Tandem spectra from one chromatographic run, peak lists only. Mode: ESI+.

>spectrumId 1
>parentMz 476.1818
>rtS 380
M/Z|I(rel)
74.025|31
85.030|67
88.043|103
91.040|94
116.038|131
127.044|44
134.049|999
145.054|110
163.065|263

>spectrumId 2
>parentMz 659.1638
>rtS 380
M/Z|I(rel)
223.023|22
330.086|53
352.072|999
659.154|150

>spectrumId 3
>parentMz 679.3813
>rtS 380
M/Z|I(rel)
83.053|248
129.107|248
204.878|124
208.968|124
216.856|124
220.101|124
221.220|124
223.021|124
230.103|124
232.060|124
235.067|124
273.124|248
292.177|248
298.720|124
308.096|248
330.091|248
340.070|248
352.072|999
372.035|248
428.065|372
436.204|248
469.274|248
514.252|248
524.086|248
593.316|248
659.140|372
662.348|248
677.267|248

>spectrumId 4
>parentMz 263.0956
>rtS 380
M/Z|I(rel)
48.027|138
57.032|138
83.062|138
84.048|999
85.022|138
98.028|276
101.010|138
113.054|138
116.040|414
130.057|414
132.049|138
136.046|943
142.030|138
147.085|138
154.064|276
164.039|552
170.143|118
182.047|138
184.975|138
185.966|138
195.034|138
197.051|138
204.056|138
210.036|138
224.207|138
228.055|138
250.185|138
263.098|414

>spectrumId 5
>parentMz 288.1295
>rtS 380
M/Z|I(rel)
45.035|24
57.038|24
59.049|24
63.006|24
70.068|73
72.086|24
74.928|24
83.066|49
84.046|73
93.048|49
95.062|73
97.120|24
106.100|24
107.959|24
110.075|859
111.056|73
112.081|24
112.850|24
114.059|24
115.091|24
122.924|24
123.029|24
124.028|24
136.045|49
156.080|999
185.046|287
195.081|49
242.067|49

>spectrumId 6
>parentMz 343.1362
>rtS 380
M/Z|I(rel)
43.020|162
61.029|325
68.045|81
69.036|81
70.065|244
71.043|81
73.033|162
78.985|81
81.032|162
84.082|162
85.030|715
91.040|999
97.032|81
99.044|81
101.109|81
107.038|81
108.056|81
109.026|81
122.070|162
127.096|244
129.105|162
130.090|162
145.054|244
156.082|522
163.067|244
165.123|162
215.148|244
236.001|162

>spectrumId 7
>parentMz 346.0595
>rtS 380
M/Z|I(rel)
70.066|999
74.066|120
98.987|300
109.996|120
124.011|120
140.074|120
153.106|120
155.980|120
168.069|240
171.116|240
173.011|484
181.034|240
183.015|180
185.000|120
193.029|180
199.112|120
199.975|180
206.063|120
207.016|120
216.995|319
222.065|120
225.030|120
227.027|180
245.118|300
249.119|120
271.010|240
283.015|180
302.060|180

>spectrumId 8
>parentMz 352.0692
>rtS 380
M/Z|I(rel)
86.097|155
88.047|155
120.014|155
120.878|155
146.022|77
148.079|77
152.037|77
156.071|77
159.118|77
162.028|155
165.995|77
174.025|155
179.058|155
189.032|155
189.210|155
205.994|387
223.021|999
239.046|155
243.046|155
245.077|155
259.018|155
261.048|155
289.052|155
301.052|232
307.048|310
334.053|232
335.051|310
352.070|387

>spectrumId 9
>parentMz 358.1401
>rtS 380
M/Z|I(rel)
60.080|66
70.068|49
71.075|49
86.099|344
97.082|33
101.024|33
104.110|999
125.004|82
129.111|33
166.072|33
175.067|49
181.030|66
184.082|722
272.005|33
340.130|33
341.108|33
358.140|66

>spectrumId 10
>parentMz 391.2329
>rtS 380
M/Z|I(rel)
70.071|93
74.062|560
84.081|139
101.109|93
104.111|139
116.078|93
129.107|999
130.089|93
144.074|46
147.118|232
149.026|516
152.038|46
155.084|46
163.967|46
167.035|46
171.085|93
181.104|46
183.190|46
184.076|232
199.122|93
209.106|93
211.119|46
227.109|186
230.157|186
248.173|249
331.078|93
355.223|139
373.224|232

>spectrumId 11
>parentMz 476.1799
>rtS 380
M/Z|I(rel)
70.067|30
74.026|97
85.030|76
88.043|229
91.040|61
97.035|30
103.043|30
116.037|209
127.045|46
134.049|999
145.054|182
163.063|296
175.125|30
228.186|30
325.126|61
327.139|30
330.069|46

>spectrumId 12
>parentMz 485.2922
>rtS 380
M/Z|I(rel)
72.085|205
116.038|205
129.111|205
130.058|205
131.128|103
134.051|410
145.050|205
147.083|410
163.063|103
164.020|103
176.108|103
177.094|103
181.059|103
183.160|103
184.085|103
195.105|103
195.902|103
207.040|103
229.124|205
240.138|410
246.167|308
246.902|205
310.102|205
311.224|205
321.208|308
339.215|984
352.057|410
485.288|999

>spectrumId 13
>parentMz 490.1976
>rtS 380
M/Z|I(rel)
84.048|190
102.060|67
130.057|180
147.082|67
148.067|999
246.151|33
321.180|33
339.221|33
485.294|50

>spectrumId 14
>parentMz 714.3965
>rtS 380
M/Z|I(rel)
130.047|43
139.061|22
148.065|86
154.132|22
167.088|22
221.130|22
222.025|22
225.239|22
274.072|22
274.293|22
285.812|22
285.967|22
287.037|22
308.093|22
312.204|22
320.256|22
320.370|22
338.049|22
340.197|65
357.180|22
375.186|22
386.055|22
394.051|22
454.259|43
539.336|108
567.341|86
592.060|43
714.398|999

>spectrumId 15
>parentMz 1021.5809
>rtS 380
M/Z|I(rel)
191.982|44
206.988|44
223.254|44
223.904|44
232.979|44
235.259|44
247.854|44
266.038|44
278.194|44
327.907|44
330.076|44
335.056|89
339.707|44
340.750|44
375.200|89
428.716|44
437.211|44
446.724|44
497.888|44
499.483|89
503.561|44
517.652|44
520.052|44
697.365|89
714.083|133
714.395|618
715.086|89
1021.585|999

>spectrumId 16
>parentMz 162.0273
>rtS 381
M/Z|I(rel)
41.040|91
42.038|45
43.019|799
44.050|45
45.059|45
49.972|45
53.018|39
54.085|39
57.036|181
58.068|226
59.076|136
59.906|39
60.083|840
60.990|39
61.896|39
64.896|39
70.066|39
71.006|39
73.091|39
75.048|39
77.997|39
78.988|39
85.031|999
91.058|45
102.094|543
103.041|697
116.041|45
133.953|91

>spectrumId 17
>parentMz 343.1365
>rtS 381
M/Z|I(rel)
43.021|148
56.912|148
61.028|593
62.031|148
69.033|148
70.065|999
73.029|297
84.086|297
85.032|801
87.046|148
91.042|593
97.033|445
99.048|297
103.043|148
109.032|148
110.050|148
127.088|593
129.106|148
138.994|148
145.054|741
146.061|148
149.028|148
150.121|148
155.100|148
169.138|297
210.087|297
215.148|445
240.240|445

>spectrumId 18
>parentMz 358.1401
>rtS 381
M/Z|I(rel)
56.051|30
60.083|60
70.068|45
71.073|30
86.099|226
101.027|45
104.110|999
125.002|90
127.090|30
166.065|45
175.069|45
181.028|30
184.080|966
230.171|45
253.150|30
312.023|30
340.132|45
341.105|30
358.145|104

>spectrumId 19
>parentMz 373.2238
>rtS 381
M/Z|I(rel)
60.052|64
70.067|64
84.084|328
85.032|97
91.040|97
97.034|64
102.058|64
116.075|97
123.058|64
126.097|32
127.055|32
129.103|999
130.052|32
136.064|32
136.936|32
137.079|32
141.107|32
145.054|97
163.069|97
181.106|97
226.166|97
240.142|97
244.184|64
258.154|64
269.967|64
272.098|64
276.161|64
310.241|64

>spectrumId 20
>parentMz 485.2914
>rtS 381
M/Z|I(rel)
58.966|85
59.947|170
70.067|85
72.083|85
84.078|85
101.074|85
110.071|85
129.106|340
130.062|85
147.080|667
163.033|85
179.056|85
181.051|170
183.158|170
184.080|85
195.087|85
214.874|85
222.136|85
235.129|170
240.142|425
244.105|85
246.156|340
256.173|85
311.207|170
321.213|340
339.218|730
352.059|671
485.290|999

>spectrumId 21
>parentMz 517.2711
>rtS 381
M/Z|I(rel)
70.066|113
86.101|113
116.076|113
126.057|113
129.111|57
138.055|57
144.069|57
147.078|57
148.166|57
155.089|113
171.120|113
186.087|57
197.106|57
199.114|469
213.133|226
222.099|57
252.149|57
258.059|57
270.157|57
296.170|57
301.159|57
302.155|57
314.186|999
343.187|113
352.070|113
384.011|113
485.281|170
499.234|113

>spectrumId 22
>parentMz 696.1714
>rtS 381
M/Z|I(rel)
136.069|97
147.170|97
180.788|194
194.930|97
213.129|97
232.094|194
238.946|97
250.098|97
284.829|97
286.080|97
292.059|97
297.956|97
304.210|97
314.186|194
331.658|97
332.081|97
333.321|97
346.054|291
348.086|999
349.065|97
354.058|97
370.021|97
374.041|97
389.059|194
517.309|194
524.079|194
541.083|194
679.148|388

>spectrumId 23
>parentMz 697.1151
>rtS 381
M/Z|I(rel)
129.110|47
137.064|47
165.070|47
170.965|47
183.156|47
201.118|47
211.151|47
212.155|47
246.846|47
275.185|47
298.300|47
307.176|47
330.076|47
346.054|47
347.046|47
348.081|234
349.088|94
352.080|47
358.145|47
372.176|47
372.987|47
384.160|47
390.027|382
568.060|141
645.096|94
663.121|94
679.119|94
697.112|999

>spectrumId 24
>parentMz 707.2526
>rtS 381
M/Z|I(rel)
40.904|33
70.072|33
139.051|65
147.089|33
156.880|33
164.942|33
184.083|33
197.860|33
253.817|33
300.126|33
306.101|33
335.058|33
340.915|33
348.089|65
351.268|33
352.938|33
363.977|33
365.115|999
374.057|65
376.857|33
390.027|33
396.428|33
398.976|33
400.057|65
407.280|33
409.097|33
429.176|33
697.127|168

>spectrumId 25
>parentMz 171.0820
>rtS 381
M/Z|I(rel)
41.043|68
56.050|135
57.051|135
67.047|68
68.051|135
69.057|68
72.050|68
81.051|68
82.056|68
83.061|270
84.069|270
85.081|68
94.051|68
95.068|68
96.071|135
97.072|338
98.081|135
107.066|68
109.079|68
110.084|270
111.073|68
112.064|68
124.092|135
125.096|999
126.079|68
135.022|68
154.072|68
158.104|68

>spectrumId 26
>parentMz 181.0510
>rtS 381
M/Z|I(rel)
54.987|90
56.967|23
71.954|64
97.000|23
98.978|999
125.095|23

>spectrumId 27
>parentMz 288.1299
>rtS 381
M/Z|I(rel)
54.988|28
57.034|28
70.065|360
71.950|55
81.036|28
83.066|28
84.045|28
85.031|55
87.043|28
88.081|28
93.049|28
95.065|28
97.030|55
98.978|139
103.031|28
104.113|55
107.083|28
110.075|999
112.092|55
113.042|28
115.038|55
139.052|55
156.083|999
169.065|55
173.096|55
184.074|55
185.044|139
242.065|55

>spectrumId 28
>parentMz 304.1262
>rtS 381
M/Z|I(rel)
56.053|30
60.046|75
74.026|30
83.061|60
84.046|999
86.062|45
98.101|30
101.074|45
110.072|45
111.120|30
116.037|30
126.059|45
128.037|45
129.020|30
130.055|60
132.016|30
134.052|45
143.087|166
144.097|30
156.073|60
171.083|30
173.100|30
184.076|45
185.042|45
201.038|45
227.075|45
240.055|30
245.092|30

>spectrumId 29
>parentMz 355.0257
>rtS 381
M/Z|I(rel)
58.067|162
70.067|404
84.046|323
98.084|162
102.058|162
131.046|243
132.073|162
136.066|162
137.135|81
140.085|81
141.112|81
142.030|81
143.094|323
160.066|404
169.107|162
190.983|162
195.961|162
199.078|162
201.096|323
207.014|162
239.009|162
247.100|987
251.010|323
258.163|162
265.021|566
266.159|162
294.996|999
309.014|558

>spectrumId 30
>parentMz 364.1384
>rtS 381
M/Z|I(rel)
84.049|500
130.052|500
136.072|250
140.029|250
142.035|500
143.031|250
152.059|250
154.052|250
157.093|250
159.063|250
160.055|250
162.024|500
163.078|250
168.014|500
169.074|250
171.086|999
172.055|250
175.955|250
177.032|500
180.031|250
181.074|250
183.080|250
185.046|250
217.067|500
243.052|999
247.105|500
305.101|999
364.135|999

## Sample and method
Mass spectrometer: ABI Sciex 6600 TripleTOF
Preparation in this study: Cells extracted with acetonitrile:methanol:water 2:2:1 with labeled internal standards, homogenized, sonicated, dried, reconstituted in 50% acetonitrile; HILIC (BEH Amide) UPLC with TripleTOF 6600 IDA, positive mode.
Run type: pooled QC
This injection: sample source: MCF-7 cell; treatment: quality control; material: Breast cancer cells
Data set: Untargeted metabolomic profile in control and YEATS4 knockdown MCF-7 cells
